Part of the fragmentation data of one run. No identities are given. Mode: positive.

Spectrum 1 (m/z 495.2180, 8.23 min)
(99.083 7) (155.143 6) (190.056 7) (255.150 9) (255.170 7) (260.136 5) (285.170 7) (315.173 5) (345.178 8) (345.197 13) (375.195 30) (375.213 6) (405.203 16) (405.217 23) (406.217 11) (431.233 6) (435.219 72) (436.225 27) (440.308 9) (455.201 8) (465.234 100) (466.243 15)

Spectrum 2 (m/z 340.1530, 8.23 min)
(93.062 26) (101.005 22) (110.066 40) (112.114 22) (119.026 52) (123.043 24) (123.054 100) (125.030 24) (131.084 24) (165.049 33) (171.106 28) (187.123 22) (203.097 41) (224.059 29) (226.109 23) (236.113 28) (258.204 34) (264.026 24) (295.106 31) (297.134 41) (298.277 38) (322.230 37)

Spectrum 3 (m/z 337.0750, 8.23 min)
(79.058 36) (84.962 29) (91.055 65) (117.011 28) (123.048 29) (128.123 34) (131.093 41) (150.093 38) (160.991 64) (172.046 48) (175.108 26) (195.089 24) (221.148 100) (239.069 25) (255.190 27) (261.154 25) (263.157 25) (277.185 24) (277.203 33) (297.106 24) (298.063 24) (320.263 51)

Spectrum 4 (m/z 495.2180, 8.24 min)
(112.116 8) (114.091 7) (248.091 10) (266.187 16) (285.169 7) (293.108 8) (315.172 8) (333.183 9) (345.191 10) (370.263 10) (375.200 25) (376.203 6) (405.211 42) (409.333 6) (435.214 29) (435.229 40) (436.219 11) (446.164 6) (446.741 9) (455.196 6) (455.250 8) (465.230 100)

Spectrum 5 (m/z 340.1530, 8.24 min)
(109.104 39) (117.070 39) (123.020 88) (123.044 56) (155.088 55) (159.073 59) (177.000 59) (189.124 100) (197.021 39) (208.099 45) (211.098 53) (212.106 50) (214.147 45) (242.186 48) (248.207 83) (249.051 66) (249.087 47) (292.213 42) (299.188 47) (300.189 45) (311.180 44) (323.202 41)

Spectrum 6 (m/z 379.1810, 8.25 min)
(81.067 9) (120.057 10) (167.064 7) (203.043 6) (210.113 8) (232.079 14) (273.134 9) (279.083 9) (279.113 7) (280.096 6) (296.223 12) (297.161 8) (297.172 8) (298.234 9) (303.092 9) (309.132 21) (336.152 7) (337.106 7) (338.108 100) (339.110 10) (339.176 21) (339.189 46)

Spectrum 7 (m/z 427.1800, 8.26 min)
(111.011 10) (179.135 9) (189.105 22) (193.125 9) (207.059 9) (217.053 9) (218.102 11) (256.271 12) (295.203 10) (298.099 11) (327.112 9) (327.123 10) (327.147 9) (345.149 9) (355.217 8) (362.389 12) (371.146 100) (372.155 17) (381.208 11) (386.228 23) (387.234 9) (392.197 10)

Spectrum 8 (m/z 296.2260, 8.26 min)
(71.050 27) (81.069 28) (95.083 50) (95.090 100) (96.093 29) (100.110 41) (100.116 52) (105.072 52) (109.098 33) (109.104 58) (121.102 33) (121.111 27) (135.117 40) (172.088 31) (197.151 31) (198.139 28) (224.144 28) (239.165 42) (251.167 27) (253.199 29) (254.198 56) (255.176 55)

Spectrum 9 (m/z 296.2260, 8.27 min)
(79.055 37) (81.068 64) (83.085 42) (95.086 90) (95.095 92) (100.111 100) (100.119 35) (105.070 72) (107.055 31) (109.097 48) (111.033 31) (119.082 32) (121.098 37) (121.103 69) (135.119 40) (151.155 32) (161.132 46) (176.156 37) (180.151 33) (197.162 40) (210.126 44) (255.190 37)

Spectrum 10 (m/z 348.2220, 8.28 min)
(71.052 31) (95.012 30) (111.114 30) (114.094 26) (119.089 27) (138.135 23) (141.061 47) (153.012 29) (168.002 45) (189.125 36) (200.110 25) (205.123 25) (208.095 29) (225.124 23) (246.131 100) (259.154 45) (266.163 23) (307.171 23) (307.203 37) (313.188 37) (323.001 26) (330.317 47)

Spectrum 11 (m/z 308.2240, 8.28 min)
(65.037 13) (67.057 15) (81.066 18) (83.089 42) (93.066 14) (95.081 24) (97.070 14) (103.055 14) (105.034 14) (108.092 22) (121.105 32) (123.123 26) (126.093 16) (180.177 75) (181.176 26) (181.186 15) (193.054 18) (197.128 14) (208.175 17) (267.087 22) (267.180 100) (291.132 17)

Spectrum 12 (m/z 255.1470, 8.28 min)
(79.058 20) (81.075 15) (93.072 25) (95.086 17) (107.087 25) (109.106 78) (123.119 34) (135.116 37) (135.124 21) (149.134 60) (171.106 30) (184.120 18) (185.126 29) (186.089 19) (197.083 14) (199.065 14) (205.198 24) (214.161 12) (222.132 18) (223.141 16) (227.107 14) (238.157 100)

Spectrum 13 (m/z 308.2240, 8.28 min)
(117.068 31) (119.055 19) (119.079 23) (121.091 18) (124.111 34) (135.044 27) (135.126 20) (138.129 24) (162.143 18) (180.179 100) (180.190 36) (181.185 26) (194.100 23) (196.110 21) (210.129 22) (214.154 36) (221.120 18) (238.069 18) (239.086 21) (267.082 27) (267.189 39) (289.190 20)

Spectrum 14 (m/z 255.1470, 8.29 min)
(81.069 29) (93.068 26) (95.087 90) (107.086 99) (107.090 41) (109.102 47) (121.099 29) (122.107 27) (123.116 44) (133.064 45) (163.148 44) (170.099 26) (171.107 40) (172.074 35) (196.134 29) (198.098 40) (199.106 30) (200.107 49) (222.120 49) (223.140 43) (238.156 79) (238.167 100)

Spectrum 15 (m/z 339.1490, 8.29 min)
(110.071 44) (123.081 64) (129.073 52) (147.122 39) (149.129 43) (151.083 37) (155.093 70) (161.135 54) (169.102 41) (188.114 72) (193.053 47) (195.104 37) (237.121 43) (240.035 100) (253.137 40) (265.181 39) (266.153 51) (279.201 38) (294.179 63) (303.184 38) (307.116 83) (321.249 68)

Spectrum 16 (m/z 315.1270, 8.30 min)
(91.056 39) (105.071 32) (107.085 48) (135.083 56) (145.067 38) (145.107 33) (147.078 44) (159.088 39) (163.120 100) (186.136 43) (188.154 39) (191.108 45) (225.284 38) (230.181 36) (254.142 31) (257.170 52) (257.199 31) (261.065 43) (269.193 42) (293.164 31) (298.258 74) (301.194 59)

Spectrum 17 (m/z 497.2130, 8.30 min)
(110.034 26) (114.105 1) (123.042 8) (192.080 1) (207.062 1) (207.073 1) (209.078 4) (210.086 100) (211.090 7) (211.099 5) (219.196 2) (229.054 2) (309.125 3) (309.136 6) (310.138 1) (311.138 4) (311.154 10) (397.166 1) (397.187 3) (456.233 1) (457.243 2) (462.215 1)

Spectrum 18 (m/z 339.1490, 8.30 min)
(122.001 40) (145.086 45) (155.089 48) (164.987 35) (167.040 25) (200.106 26) (205.167 27) (211.117 78) (224.101 37) (225.116 26) (230.160 100) (251.060 25) (251.130 29) (260.178 27) (262.149 28) (265.099 37) (266.204 25) (281.127 50) (293.244 31) (302.185 25) (322.252 40) (339.151 42)

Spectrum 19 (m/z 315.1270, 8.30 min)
(91.053 23) (95.084 29) (105.072 54) (109.032 24) (121.066 19) (121.098 21) (147.082 53) (159.042 20) (159.121 33) (160.080 32) (163.115 43) (175.111 100) (175.127 28) (183.086 20) (187.125 49) (214.872 35) (242.138 33) (244.123 25) (297.181 22) (297.257 35) (298.219 31) (298.262 51)

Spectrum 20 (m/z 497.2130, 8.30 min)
(84.042 1) (110.034 26) (123.040 8) (123.047 7) (209.078 2) (209.087 1) (210.086 100) (211.089 10) (309.132 10) (310.137 2) (311.144 7) (311.159 5) (312.162 2) (343.186 1) (370.208 1) (397.165 1) (397.181 4) (397.200 2) (398.130 1) (451.378 2) (456.082 1) (457.240 2)

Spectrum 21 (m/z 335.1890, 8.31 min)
(79.054 63) (105.068 70) (109.066 56) (117.070 63) (147.115 70) (149.136 93) (161.097 65) (163.105 81) (186.135 61) (203.114 60) (208.168 67) (212.114 100) (213.167 70) (215.168 56) (231.178 78) (249.058 74) (249.880 70) (253.168 54) (259.196 67) (279.198 52) (293.184 72) (318.175 83)

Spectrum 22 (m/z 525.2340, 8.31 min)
(113.105 11) (117.092 9) (147.121 14) (157.114 10) (159.078 31) (159.088 15) (215.110 13) (229.049 42) (230.046 11) (258.177 20) (293.183 12) (327.147 9) (336.089 23) (352.192 13) (402.196 11) (405.216 30) (435.212 28) (443.113 13) (451.237 16) (465.234 49) (495.248 17) (525.240 100)

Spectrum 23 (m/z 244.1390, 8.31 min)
(91.047 2) (107.059 3) (117.069 3) (120.950 3) (120.977 4) (124.119 3) (130.086 8) (132.045 3) (142.071 3) (142.079 4) (144.085 34) (145.064 11) (145.074 5) (145.081 4) (162.092 100) (163.006 3) (163.096 4) (187.147 3) (215.094 5) (216.151 4) (226.151 3) (227.142 3)

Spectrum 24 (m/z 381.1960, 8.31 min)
(122.084 9) (123.080 10) (169.021 18) (171.066 100) (172.069 20) (173.081 20) (177.127 9) (186.098 9) (191.046 10) (193.163 9) (196.172 8) (215.030 15) (245.098 16) (253.124 12) (254.140 8) (259.206 12) (265.098 14) (300.157 10) (301.117 9) (323.222 10) (364.308 13) (381.198 38)

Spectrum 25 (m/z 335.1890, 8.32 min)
(110.060 40) (123.083 33) (151.119 52) (166.121 38) (169.113 38) (175.109 43) (177.113 41) (189.093 37) (202.150 49) (207.110 51) (208.163 28) (217.120 100) (223.125 39) (223.141 46) (238.120 30) (248.142 49) (249.148 39) (264.158 73) (294.195 70) (295.151 47) (295.218 73) (335.191 28)

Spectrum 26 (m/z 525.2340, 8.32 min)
(160.085 37) (185.134 30) (215.105 24) (229.050 100) (235.087 26) (256.137 27) (260.140 27) (261.138 28) (299.168 22) (302.141 25) (315.190 27) (333.662 27) (420.238 32) (425.171 33) (435.223 23) (436.026 22) (451.244 29) (463.926 30) (465.227 27) (465.251 29) (485.278 43) (495.278 24)

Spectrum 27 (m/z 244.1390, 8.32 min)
(98.964 4) (119.088 8) (132.062 7) (133.052 11) (133.095 7) (143.086 6) (144.077 7) (145.062 5) (145.067 14) (145.074 9) (147.073 9) (147.121 10) (158.115 5) (160.114 7) (162.095 100) (166.087 5) (187.115 6) (189.089 7) (200.008 6) (203.103 15) (203.117 5) (223.134 4)

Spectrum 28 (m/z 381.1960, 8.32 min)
(154.011 3) (165.133 3) (169.059 3) (171.063 100) (171.072 34) (172.066 5) (173.078 22) (173.089 5) (181.129 3) (250.106 3) (254.876 3) (255.158 3) (268.128 3) (295.155 3) (295.164 4) (308.106 3) (308.115 4) (311.260 4) (320.661 8) (328.266 3) (341.174 8) (341.211 4)

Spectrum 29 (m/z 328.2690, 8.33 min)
(97.111 15) (105.074 8) (109.104 9) (111.049 6) (149.028 8) (164.108 7) (167.003 6) (235.150 14) (240.172 7) (246.220 100) (246.230 43) (247.146 7) (247.225 20) (258.109 9) (283.118 8) (284.179 6) (284.238 10) (310.240 9) (310.251 19) (310.264 14) (311.263 6) (313.281 8)

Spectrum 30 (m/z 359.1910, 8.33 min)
(111.084 54) (141.097 55) (153.044 46) (182.136 50) (187.113 65) (228.181 78) (236.990 64) (241.123 35) (244.145 36) (255.211 68) (259.138 44) (261.069 58) (272.213 47) (281.097 50) (288.124 36) (302.199 100) (312.233 33) (318.211 62) (319.163 47) (342.242 56) (342.312 96) (359.193 57)

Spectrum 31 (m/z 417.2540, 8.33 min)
(95.090 14) (129.065 12) (206.122 14) (209.157 13) (211.084 22) (212.125 19) (217.120 28) (231.163 17) (263.131 13) (281.226 26) (318.062 14) (318.174 12) (319.157 14) (328.320 16) (333.245 18) (334.843 15) (339.218 13) (346.658 21) (361.110 20) (377.232 33) (381.185 21) (417.251 100)

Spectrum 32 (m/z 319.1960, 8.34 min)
(109.110 43) (110.977 74) (121.102 100) (123.123 45) (132.084 42) (135.123 67) (145.102 80) (157.100 68) (166.010 51) (182.118 41) (193.067 46) (209.131 46) (217.159 46) (231.136 65) (255.208 58) (255.218 96) (262.096 48) (264.151 49) (274.123 70) (279.092 80) (279.173 44) (279.180 97)

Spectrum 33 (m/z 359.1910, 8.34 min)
(119.087 35) (163.080 66) (177.168 38) (180.068 33) (209.130 51) (232.173 100) (233.078 40) (233.140 35) (235.141 38) (258.191 48) (260.142 59) (285.081 40) (301.076 36) (310.697 40) (319.129 56) (319.147 35) (319.217 33) (323.221 62) (337.078 43) (341.301 59) (341.311 47) (359.189 79)

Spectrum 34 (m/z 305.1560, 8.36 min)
(55.060 6) (113.034 96) (113.041 35) (114.015 4) (126.058 4) (141.031 100) (142.037 5) (147.123 5) (154.077 3) (178.082 4) (179.084 7) (180.103 10) (195.108 5) (195.120 4) (196.098 10) (197.102 3) (205.105 4) (206.119 5) (209.021 4) (223.109 84) (224.117 10) (273.086 3)

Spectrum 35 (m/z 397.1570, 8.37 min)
(95.092 16) (114.055 22) (115.043 12) (131.084 10) (149.134 8) (153.062 10) (196.136 10) (225.037 21) (266.249 32) (267.127 19) (271.086 9) (281.098 34) (284.258 11) (285.065 11) (295.112 100) (295.128 30) (298.144 10) (299.102 26) (300.210 18) (341.125 37) (342.133 11) (357.219 17)

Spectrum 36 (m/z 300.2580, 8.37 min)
(58.066 4) (85.103 4) (92.057 3) (95.091 6) (104.071 100) (108.059 3) (143.082 5) (154.090 3) (157.111 3) (167.084 3) (173.087 3) (176.931 3) (195.124 3) (198.139 4) (255.187 3) (258.197 10) (259.150 3) (259.197 3) (260.205 5) (268.095 3) (282.195 7) (282.226 8)

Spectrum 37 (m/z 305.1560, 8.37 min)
(83.092 5) (100.081 3) (113.036 86) (114.019 6) (121.105 4) (141.028 100) (142.029 4) (144.095 3) (180.100 9) (195.113 14) (196.094 10) (196.112 3) (223.109 88) (224.108 6) (224.120 3) (233.105 4) (249.103 3) (249.145 4) (270.186 3) (273.075 3) (277.197 4) (287.267 4)

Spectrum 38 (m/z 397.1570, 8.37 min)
(87.043 18) (100.973 20) (114.059 62) (149.134 37) (167.143 44) (187.098 17) (193.053 24) (196.132 55) (220.170 18) (266.250 61) (267.065 26) (267.121 27) (270.155 32) (281.100 76) (295.115 92) (337.207 20) (341.108 60) (341.121 100) (351.194 17) (355.166 23) (357.148 27) (357.207 83)

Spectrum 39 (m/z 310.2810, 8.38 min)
(81.066 1) (81.072 2) (81.079 2) (83.095 2) (85.065 1) (95.090 10) (109.095 1) (109.101 4) (109.108 2) (121.107 2) (123.118 1) (149.134 2) (154.899 1) (210.221 4) (228.232 100) (229.236 13) (243.117 1) (268.091 2) (269.194 2) (269.203 2) (292.202 2) (292.221 3)

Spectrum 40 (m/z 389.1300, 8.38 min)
(203.148 83) (205.182 43) (209.176 53) (221.051 42) (233.086 43) (245.049 78) (249.145 39) (252.133 46) (255.132 42) (262.180 69) (264.119 64) (292.158 51) (300.121 46) (301.175 81) (307.129 57) (308.256 57) (330.118 39) (336.865 46) (349.176 53) (349.234 100) (371.217 40) (387.019 42)

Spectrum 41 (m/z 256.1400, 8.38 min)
(81.077 6) (93.074 5) (171.103 6) (171.109 13) (181.095 5) (186.090 8) (186.103 5) (186.137 8) (196.117 4) (200.110 65) (208.116 5) (212.102 4) (212.149 5) (213.098 5) (214.123 100) (214.154 6) (215.124 7) (223.142 10) (226.121 44) (227.127 8) (238.162 12) (241.094 12)

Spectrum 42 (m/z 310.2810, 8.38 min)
(67.058 4) (69.069 3) (81.069 4) (83.088 5) (85.104 3) (95.085 10) (95.090 6) (97.101 4) (109.104 13) (123.117 5) (142.164 2) (210.225 8) (228.233 100) (228.245 20) (229.238 10) (248.144 2) (249.080 5) (269.184 2) (269.195 5) (270.184 3) (270.198 4) (292.212 6)

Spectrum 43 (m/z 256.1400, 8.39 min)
(57.073 6) (95.086 9) (109.107 6) (110.107 8) (158.097 5) (159.124 5) (186.126 10) (200.106 35) (200.115 32) (201.114 10) (212.110 7) (214.124 100) (223.139 19) (226.122 40) (226.134 9) (227.126 9) (228.150 6) (238.159 5) (238.168 9) (241.089 6) (241.102 13) (241.146 8)

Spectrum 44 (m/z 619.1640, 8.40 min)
(149.025 100) (150.025 4) (171.047 5) (189.055 14) (189.065 4) (190.059 3) (207.065 97) (208.066 3) (208.078 2) (247.098 18) (339.079 3) (339.089 7) (355.080 15) (355.092 6) (356.086 5) (395.116 4) (413.120 6) (453.155 6) (561.139 23) (562.140 3) (562.159 3) (601.163 3)

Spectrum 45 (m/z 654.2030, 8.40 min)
(149.023 23) (189.053 5) (207.067 100) (208.062 3) (208.070 7) (247.130 2) (265.107 72) (265.132 4) (266.109 3) (266.121 3) (355.085 8) (413.125 34) (414.129 9) (471.172 21) (472.171 7) (561.132 2) (561.147 6) (562.144 5) (609.239 2) (619.187 42) (620.187 14) (624.343 2)

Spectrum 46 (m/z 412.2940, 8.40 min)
(70.066 6) (72.080 7) (72.086 8) (91.052 18) (149.023 43) (149.031 12) (189.055 33) (190.062 8) (207.065 8) (207.073 7) (214.988 4) (232.058 4) (244.205 5) (297.041 74) (300.198 29) (320.261 100) (321.255 8) (321.272 5) (326.099 4) (331.275 4) (355.083 25) (357.131 5)

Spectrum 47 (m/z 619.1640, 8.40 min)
(149.023 100) (150.025 4) (171.041 2) (189.057 13) (207.065 92) (208.072 8) (247.099 10) (248.100 1) (297.042 2) (339.090 8) (355.084 22) (356.085 2) (356.106 2) (395.110 3) (413.122 4) (453.151 2) (453.177 1) (561.142 17) (562.122 2) (562.146 9) (562.165 2) (601.184 2)

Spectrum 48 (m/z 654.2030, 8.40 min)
(149.022 22) (150.028 3) (189.047 1) (189.057 2) (207.065 100) (208.071 5) (208.079 1) (247.098 4) (265.108 48) (266.110 3) (297.042 1) (355.080 7) (413.127 34) (414.128 5) (471.166 16) (472.172 4) (561.143 10) (561.171 2) (562.163 2) (619.183 32) (620.183 9) (620.201 10)

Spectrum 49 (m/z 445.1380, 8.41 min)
(134.113 53) (184.892 38) (195.027 41) (231.138 85) (249.115 84) (249.154 47) (249.230 40) (271.211 45) (277.127 38) (281.069 40) (287.098 100) (316.215 56) (325.126 74) (328.215 45) (396.211 70) (396.222 87) (401.206 42) (405.189 52) (427.275 47) (428.196 41) (428.260 41) (428.297 56)

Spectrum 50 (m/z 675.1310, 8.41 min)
(245.030 25) (265.110 20) (297.055 12) (334.250 16) (343.146 15) (347.154 15) (369.184 13) (385.080 17) (393.069 17) (445.175 18) (461.150 19) (483.270 17) (517.832 17) (550.828 17) (553.216 25) (594.265 15) (611.338 13) (620.401 24) (631.375 25) (659.306 15) (672.685 18) (675.128 100)

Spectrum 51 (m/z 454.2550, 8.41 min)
(111.084 52) (119.081 75) (175.102 59) (176.116 48) (184.171 86) (197.021 48) (211.118 100) (215.102 57) (222.154 79) (243.148 57) (246.186 52) (254.184 66) (262.172 46) (291.696 52) (298.052 54) (303.775 70) (305.120 50) (323.104 48) (350.244 50) (383.153 48) (413.177 82) (413.203 96)

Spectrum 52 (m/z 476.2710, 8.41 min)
(99.046 43) (131.067 60) (157.806 57) (168.000 49) (237.000 78) (249.073 43) (257.057 41) (260.144 65) (269.182 54) (305.267 43) (306.118 63) (351.183 100) (353.095 70) (358.170 89) (363.419 86) (374.229 49) (378.284 52) (380.321 48) (421.258 44) (429.259 57) (436.195 73) (437.195 60)

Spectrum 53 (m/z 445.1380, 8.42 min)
(112.110 33) (121.103 32) (149.031 45) (149.103 32) (233.053 36) (261.143 40) (275.147 48) (280.164 31) (288.181 45) (347.186 31) (349.172 32) (359.146 34) (363.108 100) (363.163 44) (363.178 45) (364.155 51) (364.166 44) (387.256 39) (389.171 32) (405.032 44) (411.198 47) (421.080 38)

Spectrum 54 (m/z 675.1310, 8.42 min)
(121.102 42) (157.061 41) (205.051 44) (207.071 39) (208.069 52) (209.081 45) (241.116 45) (257.133 41) (297.045 74) (306.204 92) (339.160 65) (343.134 41) (378.166 71) (415.200 59) (463.194 100) (469.276 42) (471.175 42) (495.756 55) (578.132 55) (581.341 56) (612.433 55) (630.168 55)

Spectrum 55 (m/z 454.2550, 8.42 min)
(109.063 51) (133.086 38) (175.124 46) (225.116 63) (255.154 56) (257.100 50) (257.142 40) (281.205 41) (283.045 66) (293.156 100) (296.218 43) (310.104 63) (322.238 38) (339.027 38) (358.145 41) (373.171 60) (395.188 43) (397.224 43) (414.193 49) (419.251 49) (419.290 51) (436.711 49)

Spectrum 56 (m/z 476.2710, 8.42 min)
(105.031 66) (112.114 53) (177.128 53) (196.174 54) (209.066 70) (223.175 59) (265.152 57) (277.141 67) (279.037 100) (309.189 53) (311.676 60) (329.142 50) (354.137 47) (370.418 69) (373.071 41) (381.145 64) (388.208 51) (394.103 57) (417.255 63) (435.194 74) (435.214 54) (448.247 61)

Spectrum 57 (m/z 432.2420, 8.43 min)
(129.052 49) (131.105 49) (179.120 74) (197.159 45) (218.095 57) (235.136 70) (248.124 72) (249.110 100) (287.175 51) (292.188 47) (304.158 98) (306.119 72) (316.197 79) (327.141 51) (332.205 54) (333.190 47) (334.205 62) (346.157 49) (351.112 53) (379.376 53) (392.197 81) (405.258 53)

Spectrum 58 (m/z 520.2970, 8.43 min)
(173.123 48) (199.111 54) (223.088 84) (240.104 48) (247.112 84) (265.161 87) (289.100 79) (313.175 57) (356.225 56) (373.094 52) (374.707 85) (394.722 54) (395.660 54) (403.222 93) (415.247 66) (431.237 70) (447.293 80) (457.329 64) (465.300 100) (479.247 59) (501.377 56) (503.294 72)

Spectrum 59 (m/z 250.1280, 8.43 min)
(84.060 5) (99.050 3) (107.085 3) (126.103 4) (135.087 5) (135.115 4) (151.006 3) (180.158 7) (206.091 3) (209.123 3) (220.109 8) (220.126 3) (221.123 100) (222.124 30) (222.143 4) (223.132 3) (233.096 5) (234.122 3) (235.130 22) (235.141 29) (236.134 6) (236.159 5)

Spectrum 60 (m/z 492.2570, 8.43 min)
(123.081 4) (231.141 3) (245.132 4) (259.130 8) (259.143 6) (260.145 3) (263.165 5) (273.150 4) (291.160 26) (304.179 3) (319.152 67) (320.165 4) (323.185 20) (324.196 3) (332.117 3) (336.090 3) (351.182 100) (352.190 15) (355.212 10) (383.206 5) (383.227 7) (443.233 5)

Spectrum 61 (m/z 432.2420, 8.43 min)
(149.101 30) (165.122 55) (167.103 42) (173.073 43) (210.199 34) (217.160 28) (233.114 35) (246.142 32) (256.074 55) (297.151 36) (305.914 32) (317.233 47) (333.166 44) (336.226 45) (355.098 31) (360.254 28) (371.222 100) (372.260 31) (380.866 36) (391.203 34) (393.049 30) (397.178 63)

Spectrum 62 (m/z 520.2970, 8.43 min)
(181.155 51) (204.989 64) (225.083 96) (232.121 61) (286.081 43) (304.821 57) (338.316 43) (371.170 100) (375.082 51) (432.323 93) (433.223 66) (433.323 75) (445.156 64) (446.247 42) (452.063 58) (453.741 49) (477.692 88) (480.301 63) (499.107 67) (502.291 57) (503.808 45) (510.954 43)

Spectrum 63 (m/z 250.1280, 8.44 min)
(112.118 4) (124.094 3) (140.111 5) (168.107 5) (207.086 10) (207.101 6) (208.107 6) (209.121 3) (220.115 14) (220.123 7) (221.122 100) (222.117 5) (222.129 33) (222.140 8) (233.094 5) (234.123 7) (234.138 9) (235.137 71) (236.137 10) (236.150 9) (248.202 3) (250.129 3)

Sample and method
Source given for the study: cover crops
Preparation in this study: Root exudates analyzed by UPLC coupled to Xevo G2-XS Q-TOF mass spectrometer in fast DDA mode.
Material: root exudate
Data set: CoverCrop RootExudates LCMS/MS DDA
